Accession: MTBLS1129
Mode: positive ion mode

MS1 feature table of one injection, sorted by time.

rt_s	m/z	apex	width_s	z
185	326.068	4.6e3	2	-
186	139.987	5.6e3	27	-
186	177.954	5.1e3	3	-
186	539.299	7.0e3	3	3
187	497.214	1.9e4	2	3
187	243.206	1.7e4	2	-
187	484.562	4.3e3	2	3
187	509.860	5.2e3	2	3
187	451.217	4.5e3	2	-
187	470.761	2.2e4	2	2
187	633.323	9.2e3	2	2
187	535.801	4.8e3	2	-
187	536.063	4.4e3	3	-
187	745.312	4.4e3	2	2
188	422.550	1.5e4	2	3
188	435.199	6.2e3	3	3
188	655.889	6.1e3	2	2
188	257.979	4.9e3	8	-
189	696.437	6.2e3	2	-
189	273.166	1.4e4	4	1
189	713.421	5.1e3	2	-
189	217.107	8.0e3	3	-
189	260.185	5.8e3	2	-
189	173.080	4.1e3	3	-
190	239.088	3.3e4	3	1
190	255.942	1.3e4	3	-
190	229.139	1.3e4	6	-
190	358.712	1.2e4	2	2
190	231.910	5.6e3	3	-
191	521.811	4.9e3	2	2
191	740.463	4.3e3	1	-
192	272.933	8.2e3	21	-
192	188.068	4.4e3	4	-
192	286.227	3.1e4	2	1
193	430.244	4.7e4	2	1
193	286.733	9.9e3	3	-
193	503.786	8.4e3	2	-
193	503.539	7.6e3	3	2
193	271.114	4.3e3	2	-
193	257.975	5.2e3	6	-
194	272.936	8.1e3	3	-
194	431.708	4.5e3	2	-
195	390.139	3.8e4	2	1
195	645.595	5.8e3	2	-
195	126.990	4.5e3	17	-
195	645.341	4.1e3	3	-
195	177.954	5.5e3	26	-
196	622.349	1.4e4	2	2
196	633.338	6.3e3	2	2
196	641.322	5.4e3	2	2
196	203.063	1.1e4	4	1
196	257.979	4.2e3	2	-
197	553.780	7.5e3	3	-
197	231.907	6.2e3	5	-
197	237.002	5.2e3	3	-
197	553.532	6.2e3	2	2
197	793.772	5.1e3	3	-
198	299.109	2.4e4	2	1
198	315.078	4.1e3	3	-
199	273.951	4.5e3	2	-
199	445.286	4.2e3	2	-
199	712.152	1.6e4	3	-
199	766.703	2.0e4	5	-
199	830.594	1.9e4	4	-
199	712.010	1.7e4	2	-
199	905.920	1.4e4	4	-
199	767.011	1.0e4	5	-
199	996.508	9.7e3	4	-
199	869.815	8.0e3	2	-
199	830.926	7.7e3	5	-
199	906.283	7.5e3	4	-
199	996.718	6.7e3	4	-
199	724.850	6.4e3	2	2
199	666.859	6.3e3	3	2
199	870.014	6.2e3	3	-
199	869.615	5.8e3	2	-
199	767.164	4.7e3	4	-
199	870.216	4.6e3	2	-
200	846.272	2.9e4	4	-
200	939.846	2.4e4	4	-
200	651.132	2.3e4	3	-
200	651.288	1.5e4	2	-
200	185.114	1.4e4	3	-
200	830.760	1.4e4	3	-
200	906.100	1.3e4	4	-
200	846.470	1.2e4	3	-
200	769.700	1.2e4	4	-
200	779.612	1.1e4	3	-
200	664.810	8.0e3	3	-
200	849.861	7.9e3	4	-
200	857.270	7.5e3	5	-
200	779.793	7.3e3	3	-
200	725.013	6.9e3	3	-
200	939.520	5.9e3	3	-
200	952.633	5.5e3	5	-
200	952.522	5.4e3	4	-
200	236.999	5.2e3	3	-
200	944.182	5.0e3	4	-
200	771.155	5.0e3	5	-
200	996.918	4.5e3	3	-
